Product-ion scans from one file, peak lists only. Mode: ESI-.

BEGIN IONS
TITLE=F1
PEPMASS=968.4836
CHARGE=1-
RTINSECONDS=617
78.959 10
96.970 42
198.917 10
276.204 11
281.249 100
576.809 14
658.264 10
728.564 20
848.522 10
932.431 10
END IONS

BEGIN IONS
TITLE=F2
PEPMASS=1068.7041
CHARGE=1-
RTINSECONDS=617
78.959 51
96.970 100
112.123 5
261.744 5
273.904 4
384.289 5
END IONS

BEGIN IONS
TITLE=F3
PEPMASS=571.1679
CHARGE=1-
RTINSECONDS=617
300.867 4
318.876 6
436.792 4
473.191 100
474.191 6
491.199 7
END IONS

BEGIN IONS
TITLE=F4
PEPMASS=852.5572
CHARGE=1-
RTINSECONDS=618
91.998 8
158.957 9
271.888 9
281.248 77
309.281 100
335.295 32
433.689 9
480.460 8
532.814 9
754.579 75
END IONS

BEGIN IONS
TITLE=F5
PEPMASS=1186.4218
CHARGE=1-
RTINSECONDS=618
96.970 35
138.154 28
194.947 26
198.919 28
208.877 30
216.928 43
281.246 100
390.183 31
545.226 32
973.442 31
END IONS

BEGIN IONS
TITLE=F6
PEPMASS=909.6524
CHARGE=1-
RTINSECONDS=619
78.959 32
96.970 100
797.653 12
END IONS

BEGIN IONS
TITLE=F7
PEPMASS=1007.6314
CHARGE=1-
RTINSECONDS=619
78.959 31
96.970 100
797.657 19
909.652 14
END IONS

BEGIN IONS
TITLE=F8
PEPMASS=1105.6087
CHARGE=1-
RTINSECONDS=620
78.959 42
96.970 100
176.936 5
194.946 8
797.657 23
909.651 55
END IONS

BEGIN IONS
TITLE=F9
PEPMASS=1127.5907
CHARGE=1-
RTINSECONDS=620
78.959 31
84.032 5
96.970 62
152.906 5
198.918 74
216.929 100
223.143 5
474.509 5
875.816 6
941.668 6
END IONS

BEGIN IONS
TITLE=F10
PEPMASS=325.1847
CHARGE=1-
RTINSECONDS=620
91.316 4
183.012 3
325.185 100
END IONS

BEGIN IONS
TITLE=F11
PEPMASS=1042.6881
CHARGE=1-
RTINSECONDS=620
78.959 52
96.970 100
473.904 5
541.031 5
542.407 5
578.464 5
END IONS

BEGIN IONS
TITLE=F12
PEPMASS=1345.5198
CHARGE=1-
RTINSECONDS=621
96.970 16
198.918 16
216.928 37
300.867 79
318.877 100
336.889 76
381.693 10
459.791 10
640.613 12
1025.736 9
END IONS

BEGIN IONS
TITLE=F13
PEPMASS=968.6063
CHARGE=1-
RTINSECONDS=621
78.959 22
152.996 59
281.248 48
283.951 12
365.344 100
478.832 16
501.334 19
519.348 16
783.590 45
870.629 20
END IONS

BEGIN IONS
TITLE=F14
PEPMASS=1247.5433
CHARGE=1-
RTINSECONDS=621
96.970 16
192.890 8
198.918 34
216.928 51
267.711 8
300.867 83
318.877 100
336.887 52
520.536 8
1241.439 11
END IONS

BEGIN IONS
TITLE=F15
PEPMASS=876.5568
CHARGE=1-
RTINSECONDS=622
287.274 7
297.133 6
331.265 100
446.304 7
464.316 21
560.383 6
778.575 29
784.399 6
END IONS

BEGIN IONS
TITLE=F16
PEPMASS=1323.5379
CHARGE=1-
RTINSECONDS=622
96.970 36
153.944 9
184.220 8
198.918 46
216.928 100
230.145 8
277.346 7
314.906 13
540.756 10
1208.967 10
END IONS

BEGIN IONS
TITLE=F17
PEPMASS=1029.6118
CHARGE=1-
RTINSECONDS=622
78.959 22
81.044 10
96.969 66
198.919 100
216.929 58
274.184 10
459.943 11
517.899 10
535.076 12
817.894 14
END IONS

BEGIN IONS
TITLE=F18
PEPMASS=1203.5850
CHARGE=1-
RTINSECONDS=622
96.970 100
154.849 30
423.982 30
442.419 31
505.957 26
909.649 60
END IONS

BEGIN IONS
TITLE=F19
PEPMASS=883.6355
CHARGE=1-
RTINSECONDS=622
78.959 30
96.970 100
771.639 8
END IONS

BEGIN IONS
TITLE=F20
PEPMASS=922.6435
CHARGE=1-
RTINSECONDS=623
78.959 36
96.970 100
END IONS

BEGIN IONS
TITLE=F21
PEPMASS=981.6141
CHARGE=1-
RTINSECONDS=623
78.959 34
96.970 100
176.936 9
771.639 16
883.634 17
END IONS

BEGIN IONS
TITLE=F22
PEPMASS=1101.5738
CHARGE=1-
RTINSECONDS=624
78.959 29
91.070 5
93.864 5
96.970 49
194.946 6
198.918 77
216.929 100
274.817 5
519.381 6
552.403 5
END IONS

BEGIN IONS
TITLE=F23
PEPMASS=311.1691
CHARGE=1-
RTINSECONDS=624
91.325 3
183.013 2
311.169 100
END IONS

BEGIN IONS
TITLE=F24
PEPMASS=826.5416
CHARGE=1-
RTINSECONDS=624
132.825 5
253.218 12
255.076 5
259.887 5
281.249 100
434.424 6
455.198 5
590.216 5
714.011 5
728.563 34
END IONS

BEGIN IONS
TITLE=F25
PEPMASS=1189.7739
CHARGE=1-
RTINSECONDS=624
152.996 100
279.233 40
281.249 37
415.226 12
435.253 17
697.484 18
1189.775 36
END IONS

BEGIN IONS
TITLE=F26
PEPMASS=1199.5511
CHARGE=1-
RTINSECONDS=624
96.970 36
128.973 4
198.918 51
216.929 100
274.220 5
350.148 6
403.877 5
812.497 6
END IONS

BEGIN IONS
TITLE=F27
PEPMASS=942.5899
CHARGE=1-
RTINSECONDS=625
78.959 19
150.103 9
152.996 39
273.997 10
281.247 18
339.328 100
475.321 38
493.324 12
757.576 57
869.473 11
END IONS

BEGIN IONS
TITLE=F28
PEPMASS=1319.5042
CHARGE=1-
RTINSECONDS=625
96.970 15
216.929 21
285.233 14
300.866 85
318.878 99
336.886 100
478.371 15
485.479 17
682.046 15
807.500 14
END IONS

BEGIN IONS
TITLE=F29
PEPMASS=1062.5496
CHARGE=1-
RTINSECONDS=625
76.009 16
91.090 17
95.919 16
137.964 16
339.328 64
399.273 19
475.323 27
617.343 18
844.605 35
866.595 100
END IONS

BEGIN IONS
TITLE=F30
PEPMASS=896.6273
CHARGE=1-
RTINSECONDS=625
78.959 28
96.970 100
END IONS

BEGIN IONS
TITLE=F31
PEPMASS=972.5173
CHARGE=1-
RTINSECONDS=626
72.936 5
96.970 8
170.814 6
296.973 5
307.265 100
392.177 6
445.959 6
754.574 37
874.542 12
954.648 7
END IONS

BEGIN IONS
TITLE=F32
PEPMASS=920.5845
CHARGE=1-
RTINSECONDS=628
69.055 5
96.970 7
305.249 100
325.662 7
337.312 36
352.960 7
367.357 7
453.269 6
534.359 6
822.606 31
END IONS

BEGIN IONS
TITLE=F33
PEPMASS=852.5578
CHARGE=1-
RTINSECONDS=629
279.232 6
307.232 6
307.265 100
308.269 5
464.312 6
754.579 33
END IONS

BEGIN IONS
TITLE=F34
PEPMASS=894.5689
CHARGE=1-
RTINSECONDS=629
71.000 5
189.939 5
305.249 100
311.297 25
328.162 6
367.357 10
384.165 7
384.942 6
796.586 28
END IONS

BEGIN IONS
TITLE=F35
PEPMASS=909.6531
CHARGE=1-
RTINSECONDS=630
78.959 31
96.970 100
290.140 4
797.662 5
END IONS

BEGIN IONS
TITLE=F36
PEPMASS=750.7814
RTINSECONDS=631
89.086 8
96.970 32
176.936 12
194.947 34
216.928 10
420.826 57
438.837 56
456.847 100
534.352 10
657.157 11
END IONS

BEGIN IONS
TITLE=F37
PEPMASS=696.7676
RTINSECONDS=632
74.093 29
96.970 36
112.131 27
138.123 29
235.177 28
424.797 36
526.747 100
544.755 56
END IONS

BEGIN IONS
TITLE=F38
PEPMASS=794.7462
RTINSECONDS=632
78.959 67
80.963 51
148.876 55
190.840 64
526.747 100
542.074 62
580.779 100
END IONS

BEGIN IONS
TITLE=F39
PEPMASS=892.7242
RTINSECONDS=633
104.022 58
249.825 56
477.211 65
544.749 64
580.774 90
598.790 100
750.150 59
END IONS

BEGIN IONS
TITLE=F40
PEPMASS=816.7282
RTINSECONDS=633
96.970 82
121.942 67
123.915 74
141.133 68
268.810 79
304.145 82
315.864 71
401.363 83
497.469 100
584.749 88
END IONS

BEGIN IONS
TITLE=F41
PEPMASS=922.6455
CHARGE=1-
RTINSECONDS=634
71.041 4
78.959 36
96.970 100
777.740 6
882.497 7
END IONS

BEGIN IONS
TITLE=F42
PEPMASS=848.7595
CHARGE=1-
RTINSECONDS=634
96.970 16
143.154 19
194.946 39
309.145 19
365.395 21
420.826 27
438.837 27
456.847 100
END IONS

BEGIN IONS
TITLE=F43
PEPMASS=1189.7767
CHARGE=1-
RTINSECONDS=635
152.996 100
279.234 37
281.249 46
415.226 8
417.239 10
433.234 4
435.252 34
697.487 17
1189.773 31
END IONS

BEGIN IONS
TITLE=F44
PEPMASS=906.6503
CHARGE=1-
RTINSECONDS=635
78.959 30
96.970 100
END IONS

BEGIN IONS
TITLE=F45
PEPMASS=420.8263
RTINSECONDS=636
80.965 100
181.173 20
189.959 19
233.958 22
304.881 22
320.749 23
END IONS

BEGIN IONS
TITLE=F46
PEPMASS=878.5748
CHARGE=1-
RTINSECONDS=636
96.969 4
305.250 7
333.281 100
446.306 6
493.489 5
642.839 5
780.600 32
847.597 4
END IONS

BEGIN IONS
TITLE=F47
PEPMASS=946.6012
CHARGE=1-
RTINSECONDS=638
96.970 5
303.233 100
365.342 65
439.748 5
456.846 7
562.385 6
716.556 5
716.682 5
848.627 48
900.701 5
END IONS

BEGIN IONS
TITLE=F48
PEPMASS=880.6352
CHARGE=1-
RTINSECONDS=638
78.959 35
96.970 100
333.279 7
334.284 10
335.287 6
END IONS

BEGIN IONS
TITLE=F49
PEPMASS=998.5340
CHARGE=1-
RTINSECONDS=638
96.970 26
198.919 8
333.280 100
446.306 6
464.316 5
476.456 6
510.305 5
780.592 37
900.550 23
950.680 6
END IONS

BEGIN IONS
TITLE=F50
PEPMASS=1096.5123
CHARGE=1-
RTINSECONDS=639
96.970 12
198.918 18
216.928 41
302.776 12
316.116 14
333.280 100
768.591 11
780.596 67
781.118 12
900.561 56
END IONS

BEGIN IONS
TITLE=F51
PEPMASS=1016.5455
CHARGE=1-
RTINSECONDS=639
87.909 9
96.969 16
99.091 10
281.250 100
337.309 20
605.579 11
628.914 12
798.604 43
949.442 12
END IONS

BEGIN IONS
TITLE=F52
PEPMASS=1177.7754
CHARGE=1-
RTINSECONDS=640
152.996 100
215.274 16
257.822 15
267.231 30
281.248 22
669.888 16
689.455 19
877.686 18
1177.776 20
END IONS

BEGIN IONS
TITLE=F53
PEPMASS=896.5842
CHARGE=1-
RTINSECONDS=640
281.249 100
337.312 35
798.610 33
END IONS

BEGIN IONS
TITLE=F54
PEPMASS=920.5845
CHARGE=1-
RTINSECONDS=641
70.995 6
96.970 6
140.012 6
303.233 100
324.949 6
339.327 61
536.366 7
632.572 7
822.604 32
826.489 6
END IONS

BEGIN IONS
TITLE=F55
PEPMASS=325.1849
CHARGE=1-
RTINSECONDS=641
183.012 3
285.747 1
325.185 100
END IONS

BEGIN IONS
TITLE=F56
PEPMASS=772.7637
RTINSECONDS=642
96.970 16
281.250 100
309.281 19
311.297 41
424.797 30
442.810 77
460.819 48
478.830 63
558.795 14
576.807 11
END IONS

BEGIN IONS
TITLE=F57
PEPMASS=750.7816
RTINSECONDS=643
96.970 39
176.935 11
194.947 35
216.929 29
318.875 11
330.660 8
402.817 10
420.825 46
438.836 38
456.848 100
END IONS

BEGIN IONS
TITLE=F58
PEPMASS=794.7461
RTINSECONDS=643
70.996 22
96.970 57
135.834 28
188.928 23
363.059 26
439.685 29
464.791 32
526.748 100
544.754 38
580.777 39
END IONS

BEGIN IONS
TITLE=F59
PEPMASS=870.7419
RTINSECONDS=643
78.959 58
152.996 79
279.233 25
281.248 23
365.343 20
367.358 100
460.818 26
478.829 29
576.809 20
783.596 28
END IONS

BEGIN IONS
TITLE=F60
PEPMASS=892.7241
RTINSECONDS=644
96.969 51
115.030 42
224.202 42
464.788 78
526.744 48
544.755 100
635.499 53
END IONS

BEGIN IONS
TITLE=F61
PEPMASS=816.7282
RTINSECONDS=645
59.530 43
78.324 46
91.317 100
150.111 55
150.328 56
169.331 53
541.889 60
698.627 58
END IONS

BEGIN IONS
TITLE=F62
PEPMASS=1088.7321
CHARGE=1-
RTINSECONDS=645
78.959 43
90.901 5
96.970 100
147.016 6
176.936 6
270.883 6
291.764 5
598.784 9
846.028 7
962.645 6
END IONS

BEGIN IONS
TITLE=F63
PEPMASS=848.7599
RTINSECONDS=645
95.977 15
194.947 25
244.241 14
420.825 23
456.844 100
762.719 15
762.854 18
END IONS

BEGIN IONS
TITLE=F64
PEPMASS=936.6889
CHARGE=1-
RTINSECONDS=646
71.104 45
96.970 100
276.759 60
356.254 60
359.424 63
668.687 67
END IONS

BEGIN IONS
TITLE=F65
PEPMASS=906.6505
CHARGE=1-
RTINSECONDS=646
72.102 6
78.959 26
96.970 100
247.086 6
254.292 7
END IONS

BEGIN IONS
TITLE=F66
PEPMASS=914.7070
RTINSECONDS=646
108.993 43
219.245 42
313.943 50
465.525 65
507.767 52
566.736 100
811.723 60
870.962 53
END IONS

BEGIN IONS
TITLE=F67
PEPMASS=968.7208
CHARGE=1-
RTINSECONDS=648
96.969 53
174.796 26
190.981 21
194.946 52
197.766 28
460.822 39
478.828 36
576.805 100
875.369 24
920.941 32
END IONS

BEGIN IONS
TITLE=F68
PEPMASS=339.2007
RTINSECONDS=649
57.947 3
89.935 2
98.974 3
103.970 2
132.856 3
339.200 100
END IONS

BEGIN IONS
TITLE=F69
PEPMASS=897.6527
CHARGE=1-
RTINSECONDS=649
78.959 31
87.897 6
96.970 100
194.947 10
247.012 7
370.991 7
446.293 7
482.285 8
END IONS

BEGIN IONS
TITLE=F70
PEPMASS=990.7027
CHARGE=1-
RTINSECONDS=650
96.970 87
100.968 85
102.118 64
169.838 77
494.749 84
527.946 95
544.754 83
561.532 76
578.553 82
598.786 100
END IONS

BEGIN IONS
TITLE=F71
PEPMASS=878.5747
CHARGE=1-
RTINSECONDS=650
78.959 4
168.043 5
305.249 100
481.019 4
492.348 7
780.593 24
END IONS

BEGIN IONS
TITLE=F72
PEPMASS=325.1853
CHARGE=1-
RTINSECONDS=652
52.960 1
91.326 1
183.012 3
325.185 100
END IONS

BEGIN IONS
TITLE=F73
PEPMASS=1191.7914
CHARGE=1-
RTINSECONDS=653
152.996 100
281.249 70
417.240 14
435.250 31
699.499 18
1191.800 34
END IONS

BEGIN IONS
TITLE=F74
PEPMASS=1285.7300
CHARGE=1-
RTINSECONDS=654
152.996 46
255.232 7
281.249 19
391.227 5
593.227 6
803.589 4
831.463 6
905.487 4
1187.515 6
1187.759 100
END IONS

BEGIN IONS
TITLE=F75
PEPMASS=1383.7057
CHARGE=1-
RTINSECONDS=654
152.996 31
197.127 6
255.234 9
287.830 6
322.870 7
391.225 9
547.788 6
594.568 6
831.452 7
1187.757 100
END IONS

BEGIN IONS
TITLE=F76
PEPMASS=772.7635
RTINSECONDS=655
96.970 37
176.936 20
239.841 18
424.798 29
442.807 100
460.817 93
478.828 53
522.772 23
525.730 18
576.813 25
END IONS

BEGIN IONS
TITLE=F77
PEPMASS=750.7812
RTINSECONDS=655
96.970 34
147.086 9
176.937 15
194.947 13
216.929 35
318.875 13
402.815 19
420.826 60
438.836 44
456.847 100
END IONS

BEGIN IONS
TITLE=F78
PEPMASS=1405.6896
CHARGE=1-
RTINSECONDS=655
140.054 10
152.996 21
281.249 11
571.183 10
593.229 14
681.188 10
831.471 15
1187.762 100
1289.696 18
1307.702 50
END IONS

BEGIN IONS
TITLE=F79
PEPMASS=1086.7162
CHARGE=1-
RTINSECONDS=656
78.959 52
87.900 11
96.970 100
116.049 9
380.686 9
END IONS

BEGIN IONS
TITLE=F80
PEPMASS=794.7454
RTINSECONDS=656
96.970 63
117.864 43
217.991 52
247.877 48
412.145 46
446.523 57
464.789 57
526.744 100
541.234 47
544.758 60
END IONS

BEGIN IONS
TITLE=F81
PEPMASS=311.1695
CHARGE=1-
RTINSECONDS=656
183.012 4
311.169 100
END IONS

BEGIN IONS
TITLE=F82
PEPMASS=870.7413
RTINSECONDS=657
78.881 27
114.142 26
141.831 27
216.929 35
442.808 32
460.819 100
478.828 38
576.802 61
763.435 37
END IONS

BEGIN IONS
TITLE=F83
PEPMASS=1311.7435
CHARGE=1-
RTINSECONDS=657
96.969 6
152.996 39
281.248 31
462.042 7
593.224 7
763.045 7
857.478 12
931.507 8
1213.773 100
1290.485 8
END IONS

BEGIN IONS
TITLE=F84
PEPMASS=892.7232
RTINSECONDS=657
65.900 21
135.830 23
222.283 27
526.745 32
544.756 100
554.535 31
859.540 30
END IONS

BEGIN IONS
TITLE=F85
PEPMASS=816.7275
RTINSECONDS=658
79.072 61
96.970 96
161.911 70
243.022 74
566.743 94
607.295 83
675.313 100
END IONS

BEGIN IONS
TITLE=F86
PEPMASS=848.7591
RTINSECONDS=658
87.896 21
92.081 21
96.970 43
183.935 28
194.946 56
353.831 30
420.827 28
438.836 31
456.845 100
537.999 30
END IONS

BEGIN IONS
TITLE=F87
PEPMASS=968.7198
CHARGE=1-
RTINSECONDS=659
76.425 49
111.260 53
165.773 52
453.664 61
460.819 88
576.807 100
END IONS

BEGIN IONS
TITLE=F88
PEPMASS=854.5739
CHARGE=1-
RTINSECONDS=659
63.930 5
84.054 5
96.897 6
281.247 9
287.856 6
309.281 100
473.470 7
756.594 11
END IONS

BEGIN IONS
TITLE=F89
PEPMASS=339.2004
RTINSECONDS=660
50.911 2
96.969 3
118.949 3
165.042 2
200.922 3
312.843 3
334.163 2
339.200 100
END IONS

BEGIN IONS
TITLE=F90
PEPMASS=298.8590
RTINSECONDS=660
113.092 90
118.136 93
156.070 92
249.929 100
END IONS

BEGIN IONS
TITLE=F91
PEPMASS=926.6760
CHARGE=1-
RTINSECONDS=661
78.959 37
96.970 100
END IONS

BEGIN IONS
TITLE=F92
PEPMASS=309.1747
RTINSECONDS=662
96.960 11
173.004 3
175.872 3
240.752 3
309.175 100
END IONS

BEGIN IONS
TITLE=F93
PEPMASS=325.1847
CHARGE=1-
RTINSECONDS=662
84.044 1
183.013 3
190.188 1
250.843 1
325.185 100
END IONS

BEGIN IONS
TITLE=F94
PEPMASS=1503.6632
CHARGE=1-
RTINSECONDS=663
118.822 11
152.996 15
281.246 13
332.897 11
430.983 13
560.525 13
1187.761 100
1289.687 24
1307.702 59
1355.843 13
END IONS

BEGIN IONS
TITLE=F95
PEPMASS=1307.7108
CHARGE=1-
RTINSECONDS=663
152.996 28
255.234 17
270.287 17
281.250 64
315.061 15
405.939 16
666.674 17
741.806 17
1187.758 100
1307.716 19
END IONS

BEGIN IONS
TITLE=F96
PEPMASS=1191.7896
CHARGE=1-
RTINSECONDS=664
152.996 100
281.249 90
417.242 20
435.252 47
699.499 21
1191.790 42
END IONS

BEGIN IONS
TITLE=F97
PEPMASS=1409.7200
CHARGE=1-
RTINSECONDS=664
152.996 12
212.137 8
246.092 8
281.248 37
453.425 8
593.223 11
706.901 9
1213.772 100
1214.746 11
1303.744 9
END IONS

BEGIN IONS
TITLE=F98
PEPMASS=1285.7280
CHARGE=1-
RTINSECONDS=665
152.996 29
255.234 20
281.248 33
353.956 6
381.461 6
831.457 19
834.190 6
897.108 6
1043.706 6
1187.753 100
END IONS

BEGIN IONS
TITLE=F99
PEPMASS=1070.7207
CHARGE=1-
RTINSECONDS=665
78.959 44
96.970 100
END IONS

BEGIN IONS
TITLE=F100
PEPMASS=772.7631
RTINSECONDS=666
96.970 59
318.880 15
424.798 55
442.808 93
460.821 100
478.827 67
522.771 17
540.980 16
576.808 15
740.805 15
END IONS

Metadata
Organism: Homo sapiens
Acquired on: Thermo Q Exactive Orbitrap
Extract: butanol-methanol (1:1)
Strain: LNCaP AI
Material: LNCaP AI cells
Method: negative polarity, reversed-phase C18
Sample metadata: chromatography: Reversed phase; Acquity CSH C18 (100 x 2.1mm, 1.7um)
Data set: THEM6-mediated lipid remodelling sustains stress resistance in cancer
